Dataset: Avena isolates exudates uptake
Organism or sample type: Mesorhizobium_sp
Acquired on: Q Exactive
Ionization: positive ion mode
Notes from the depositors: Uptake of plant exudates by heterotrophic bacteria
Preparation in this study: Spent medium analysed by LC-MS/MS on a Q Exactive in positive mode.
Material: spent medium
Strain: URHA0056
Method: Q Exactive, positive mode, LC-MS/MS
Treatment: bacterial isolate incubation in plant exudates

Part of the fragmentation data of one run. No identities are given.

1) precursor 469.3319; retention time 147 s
121.1020 2
133.1018 4
147.1175 2
159.1181 4
175.1490 5
187.1494 6
191.1437 10
205.1597 8
215.1442 4
223.1704 6
231.1384 8
233.1539 8
427.2877 4
433.3123 6
439.3253 6
451.3229 21
452.3269 5
469.3336 100

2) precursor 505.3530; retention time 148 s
147.1176 17
173.1328 7
175.1487 26
187.1488 17
203.1434 8
205.1595 36
223.1690 26
231.1385 18
307.2271 20
427.2846 8
433.3113 19
441.3371 8
451.3229 44
469.3335 100
470.3336 14
487.3449 74
488.3439 8
505.3521 58

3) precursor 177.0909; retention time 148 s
60.0455 1
69.0345 11
88.0225 4
89.0607 1
93.0707 1
102.0556 2
103.0397 2
105.0704 1
131.0862 2
133.0655 2
135.0446 100
136.0483 4
148.0609 1
149.0239 10
159.0806 5
177.0914 25

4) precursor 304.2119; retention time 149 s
56.0506 3
69.0709 1
74.0610 23
83.0865 5
97.0293 4
102.0558 100
103.0590 3
120.0662 87
146.0454 3
149.1332 9
167.1442 6
184.1705 2
268.1914 18
269.1944 1
286.1721 1
286.2024 32
287.2043 3
304.2131 18

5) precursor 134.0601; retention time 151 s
53.0399 1
54.9988 1
65.9882 1
79.0553 13
87.0272 1
88.0225 1
91.0551 17
93.0706 1
104.0508 1
105.0708 6
106.0660 30
107.0498 5
107.0692 1
107.0862 4
109.0655 1
116.0503 10
116.0704 1
134.0607 100

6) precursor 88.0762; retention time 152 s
70.0662 27
71.0503 1
71.0696 1
72.0454 10
88.0766 100

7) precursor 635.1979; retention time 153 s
69.0346 10
71.0502 5
83.0502 9
85.0293 10
111.0445 11
129.0552 22
171.0658 18
189.0763 20
285.0766 26
297.0766 9
327.0874 41
351.0881 5
411.1084 5
429.1205 6
447.1303 100
448.1342 10
515.1568 7
635.1993 15

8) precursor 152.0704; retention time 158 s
58.0662 3
59.0741 4
80.0504 4
89.0605 1
92.0262 2
104.0501 8
105.0583 7
106.0661 3
108.0450 1
120.0451 18
121.0485 3
124.0763 1
133.0528 21
134.0607 100
135.0550 1
135.0645 4
152.0706 11

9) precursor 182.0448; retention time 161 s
70.0267 1
70.0659 2
71.0499 1
95.0134 5
95.0500 1
100.0511 6
108.0454 9
110.0605 6
112.0395 1
123.0816 1
136.0396 11
154.0503 18
163.0502 4
164.0347 35
164.0708 4
165.0377 1
165.0664 2
182.0464 100

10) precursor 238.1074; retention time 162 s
60.0455 2
72.0455 100
74.0610 4
86.0612 2
89.0605 2
102.0558 9
103.0398 3
107.0500 15
121.0648 2
133.0650 2
133.0866 2
147.0443 2
149.0606 6
175.0756 2
190.0870 8
202.0870 4
220.0972 13
238.1083 75

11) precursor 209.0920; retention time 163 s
70.0662 100
71.0695 2
84.0453 20
95.8910 1
163.1124 1
181.0978 69
191.0811 1
192.0656 2
209.0927 74

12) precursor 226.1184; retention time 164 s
70.0662 19
84.0455 1
114.9620 1
156.0056 1
181.0979 16
209.0929 100
210.0962 8
212.8558 1
226.1194 6

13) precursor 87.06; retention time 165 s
59.0615 3
70.0297 2
70.0662 17
87.0562 100

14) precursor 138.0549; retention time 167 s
55.0189 2
65.0396 6
67.0427 3
67.0553 7
69.0345 6
80.0506 2
82.0660 15
83.0863 3
93.0344 3
93.0707 3
102.8893 1
110.0609 58
111.0448 46
120.0454 13
121.0531 3
138.0555 100

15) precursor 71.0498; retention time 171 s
53.0033 27
53.0397 5
55.0188 4
63.9274 3
65.7374 3
71.0502 100

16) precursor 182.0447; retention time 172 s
55.0188 1
69.0343 2
71.0501 7
80.0505 1
83.0863 1
95.0136 4
100.0511 3
108.0451 11
110.0607 8
117.0552 4
136.0397 16
136.0758 1
138.0554 1
154.0502 26
163.0511 4
164.0347 43
165.0382 3
182.0453 100

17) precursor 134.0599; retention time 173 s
53.0396 2
78.0474 1
79.0552 8
91.0550 17
95.0501 1
104.0502 4
105.0342 2
105.0581 1
106.0421 1
106.0658 31
107.0496 1
107.0691 1
109.0653 2
116.0501 11
120.0450 1
124.0524 1
132.0451 1
134.0605 100

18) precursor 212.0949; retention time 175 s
52.9590 1
70.0662 1
88.0765 2
90.0921 2
123.0112 1
125.0718 2
134.0606 2
138.0334 1
139.0997 1
152.0713 15
153.0664 1
166.1772 1
168.0693 2
194.0457 1
195.0771 52
196.0804 2
212.0956 100

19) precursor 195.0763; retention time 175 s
70.0662 1
89.0606 27
125.0715 86
126.0753 1
133.0863 8
149.0599 2
153.0663 29
164.9952 3
177.0665 1
178.0506 9
195.0771 100

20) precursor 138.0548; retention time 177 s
55.0554 3
65.0396 5
67.0426 3
67.0552 5
80.0505 2
81.0710 2
82.0662 5
83.0864 4
96.0452 4
107.0132 2
109.0658 2
110.0608 60
111.0447 39
120.0455 8
121.0293 2
121.0527 3
128.0450 2
138.0556 100

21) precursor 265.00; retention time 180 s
85.0295 2
99.0451 2
116.0710 2
127.0396 4
223.9773 40
241.9882 100
256.0036 33

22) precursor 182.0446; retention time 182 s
80.9080 2
81.0702 2
83.0864 3
92.0506 2
95.0136 3
100.0514 4
108.0449 12
110.0606 9
121.1016 3
136.0397 16
154.0504 25
163.0509 4
164.0346 38
164.0710 3
182.0454 100

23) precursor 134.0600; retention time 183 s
53.0397 1
65.0396 1
73.0658 1
79.0552 10
81.0180 1
88.0224 1
89.0606 1
91.0551 17
104.0502 3
105.0345 1
105.0707 1
106.0660 27
107.0499 1
107.0693 1
116.0501 9
116.0715 1
124.0522 1
134.0606 100

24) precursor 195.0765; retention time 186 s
75.9298 1
89.0607 26
90.0890 1
125.0716 75
126.0753 2
133.0865 9
149.0598 2
153.0665 23
171.0775 1
177.1284 2
195.0772 100

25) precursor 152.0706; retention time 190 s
58.0662 7
59.0741 10
80.0504 3
89.0608 2
91.0552 2
93.0704 2
104.0503 7
105.0579 8
107.0861 3
109.0658 1
120.0451 12
121.0480 5
133.0530 17
134.0607 100
135.0640 5
152.0713 17

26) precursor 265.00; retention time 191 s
76.9522 2
100.0379 1
118.8578 1
154.0783 1
167.9367 2
200.9179 2
223.9779 39
241.9883 100
251.9839 2
256.0042 31

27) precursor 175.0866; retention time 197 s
61.0675 3
87.0453 4
98.9852 31
130.0659 36
132.0450 55
133.1022 4
157.0763 31
158.0607 100
159.0640 5
175.0875 49

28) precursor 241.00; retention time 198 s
73.0295 16
213.9930 100
223.9783 46
232.0039 57

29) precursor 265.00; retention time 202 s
57.0711 2
85.0657 3
109.0294 3
120.0813 1
196.9670 1
223.9777 46
241.9883 100
256.0040 35

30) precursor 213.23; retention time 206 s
54.0285 1
67.0532 1
88.0768 12
196.1339 2
213.2332 100

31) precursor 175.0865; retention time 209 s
84.0454 9
98.9850 37
114.0560 4
114.0919 4
130.0333 5
130.0657 40
132.0449 54
146.0601 4
146.0715 4
157.0768 33
158.0607 100
175.0876 68

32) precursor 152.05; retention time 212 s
58.0662 11
59.0741 19
71.0501 9
89.0607 3
91.0551 3
134.0607 69
152.0478 100

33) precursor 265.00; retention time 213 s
223.9780 37
241.9884 100
256.0040 32

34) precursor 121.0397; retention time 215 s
93.0456 32
93.0705 4
95.0499 8
121.0403 100

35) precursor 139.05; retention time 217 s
83.0615 1
83.0866 5
93.0458 2
93.0708 1
95.0615 4
98.9852 1
111.0560 1
121.0404 100
121.0766 2
122.0436 6
122.0846 1
139.0508 35

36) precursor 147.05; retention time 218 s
61.0408 25
64.9284 3
87.0199 100
87.0450 18
102.0559 4
104.0464 42
106.9019 4
119.0502 6
123.9651 37
130.0254 79
130.0511 3

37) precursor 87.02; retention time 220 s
58.0662 1
69.9934 100
70.0661 37
87.0198 52

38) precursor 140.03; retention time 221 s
58.0662 1
70.0292 1
74.0975 2
79.0337 1
83.0864 3
85.0770 3
93.0453 2
95.0610 3
111.0565 1
112.0765 2
112.0877 7
121.0403 100
122.0248 2
122.0439 17
122.0850 2

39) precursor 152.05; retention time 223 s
58.0662 5
59.0740 10
89.0606 2
90.9339 1
91.0554 2
106.0661 2
134.0606 100
135.0640 5
152.0479 56

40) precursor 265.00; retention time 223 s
68.0578 1
132.8288 1
134.0608 7
138.1703 2
212.8327 1
214.9774 2
223.9773 49
241.9881 100
256.0040 36

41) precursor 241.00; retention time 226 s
60.0455 54
67.0450 11
73.0292 21
116.1104 12
141.0546 16
168.0692 26
175.8704 14
213.9942 100
223.9779 53
232.0036 62
238.9305 13

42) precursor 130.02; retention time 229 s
69.9934 16
74.0975 1
84.0455 1
87.0198 100
88.0233 2
88.0767 1
114.9624 1

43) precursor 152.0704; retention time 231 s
58.0663 9
59.0740 19
89.0605 4
91.0551 4
105.0704 3
107.0861 2
134.0607 100
135.0640 4
152.0712 97

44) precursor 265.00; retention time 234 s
134.0604 2
196.9681 1
223.9776 44
237.9935 1
241.9882 100
256.0039 37

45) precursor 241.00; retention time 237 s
52.0664 8
55.9082 8
60.0454 13
117.9155 10
117.9958 9
172.1871 10
212.8501 12
213.9932 100
223.9775 55
232.0039 74

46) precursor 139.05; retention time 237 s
83.0863 7
93.0456 3
94.0297 1
95.0612 3
98.9850 1
111.0558 1
112.0763 2
121.0403 100
122.0436 4
139.0507 40

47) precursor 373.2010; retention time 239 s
125.9562 5
138.1040 6
201.1277 8
207.1018 8
207.9764 6
257.1189 7
267.1761 7
279.1404 6
295.7632 6
311.1672 6
327.1957 11
337.1798 39
355.1915 100
356.2007 8
373.1992 71

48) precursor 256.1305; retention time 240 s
70.0282 3
113.0151 2
156.1390 12
174.1494 100
175.1530 4
196.0611 3
211.1112 3
238.0173 3
256.1314 30

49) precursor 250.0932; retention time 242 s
59.0502 3
88.0401 2
98.9851 29
119.9773 2
133.0861 2
135.0555 10
148.0619 3
159.0562 2
174.9926 4
223.9774 16
232.0835 80
233.0862 4
241.9883 37
250.0943 100

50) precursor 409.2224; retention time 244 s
67.9989 4
103.1299 5
129.0552 5
159.1170 9
216.9278 5
219.1018 6
327.1958 7
332.7820 5
337.1803 8
355.1905 33
373.2011 41
391.2126 45
409.2238 100

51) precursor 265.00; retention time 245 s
87.9415 1
109.1018 1
191.8583 1
196.9674 2
223.9774 44
223.9980 3
241.9881 100
256.0038 26

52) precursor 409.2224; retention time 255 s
68.9455 5
101.0606 9
121.8564 5
125.0611 7
159.1172 7
175.1483 7
201.1283 9
219.1033 8
229.1225 11
259.9557 6
309.1858 10
337.1809 12
338.0540 5
355.1914 33
373.2017 41
391.2136 55
409.2241 100

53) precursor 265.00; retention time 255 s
75.0552 1
110.9377 1
196.9660 1
199.7932 1
223.9776 47
223.9981 2
241.9883 100
256.0038 33

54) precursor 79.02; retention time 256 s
61.0118 21
62.0195 4
62.9908 2
63.9988 66
79.0222 100

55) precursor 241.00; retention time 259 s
60.0454 10
73.0295 12
80.9480 8
168.0690 9
179.2012 10
213.9933 100
223.9774 55
232.0033 59

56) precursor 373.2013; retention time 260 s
101.0602 6
119.9684 7
120.1358 6
145.1018 11
207.1031 6
264.0348 6
309.1863 10
311.1643 8
327.1960 14
337.1801 45
354.7073 7
355.1910 100
356.1949 13
373.1977 85

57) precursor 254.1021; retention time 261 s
60.0454 12
69.0347 7
89.0607 46
98.9850 28
103.0396 52
118.0509 10
121.0865 7
131.0703 8
132.0659 100
133.0865 25
145.0652 12
147.0442 7
173.0604 64
191.0710 7
207.1233 8
218.0822 73
236.0925 8
254.1025 34

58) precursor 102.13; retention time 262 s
58.0663 3
59.0615 100
60.0455 5
60.0585 1
60.0649 6
74.0609 2
74.0975 4
84.0816 3
102.1285 29

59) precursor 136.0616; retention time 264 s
91.0553 1
122.1631 1
131.0711 1
136.0623 100

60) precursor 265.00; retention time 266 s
118.8895 1
149.1019 1
196.9666 2
223.9776 37
241.9881 100
256.0040 33

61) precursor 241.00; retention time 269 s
51.9516 9
52.0743 9
73.0294 15
158.0007 11
212.1866 11
213.9926 100
223.9778 50
232.0035 62

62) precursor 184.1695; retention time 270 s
102.0921 100
103.0954 3
167.0827 1
184.1704 33

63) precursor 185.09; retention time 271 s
84.0817 2
102.0921 100
103.0955 10
137.0718 2
167.0820 3
185.0928 84

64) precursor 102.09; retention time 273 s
58.0662 5
59.0615 100
60.0455 6
60.0585 1
60.0648 5
61.0407 11
74.0610 1
74.0974 4
84.0817 10
102.0921 20

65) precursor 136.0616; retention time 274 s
73.0658 1
94.0660 1
107.0861 1
136.0623 100

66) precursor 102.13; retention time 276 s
58.0662 5
59.0615 100
60.0455 5
60.0585 2
60.0648 7
61.0408 6
74.0611 1
74.0975 4
84.0817 9
102.1285 32

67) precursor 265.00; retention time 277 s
131.0249 1
196.9643 2
223.9777 39
241.9881 100
256.0040 37

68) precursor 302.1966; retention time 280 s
62.0611 3
81.0708 1
102.0922 48
103.0955 1
123.1174 12
128.1076 2
184.1704 1
302.1972 100

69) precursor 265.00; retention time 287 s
115.1117 2
223.9774 45
241.9884 100
256.0039 38

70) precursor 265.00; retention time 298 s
89.0329 2
128.1467 2
223.9774 48
241.9884 100
249.7334 3
256.0042 43

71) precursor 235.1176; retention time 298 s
51.9164 4
59.0504 5
87.0450 43
89.0607 35
103.0398 100
121.0866 39
131.0711 31
133.0863 42
147.1496 4
185.1579 5
207.1232 18

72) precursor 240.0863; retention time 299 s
60.0454 3
73.0294 2
89.0609 3
102.9060 2
121.0291 9
147.0443 4
165.0550 23
204.0663 4
213.9929 3
217.8115 2
222.0766 41
223.0805 3
240.0882 100

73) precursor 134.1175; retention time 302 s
56.0508 2
58.0662 3
70.0659 2
73.0295 3
74.0610 3
79.0551 2
86.0973 25
89.0606 4
98.0973 100
105.0706 3
116.1078 39
124.1357 2
134.1181 99

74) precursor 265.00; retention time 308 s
60.0227 1
126.0271 2
127.1531 2
196.9675 4
223.9776 48
241.9883 100
248.9759 2
256.0041 30
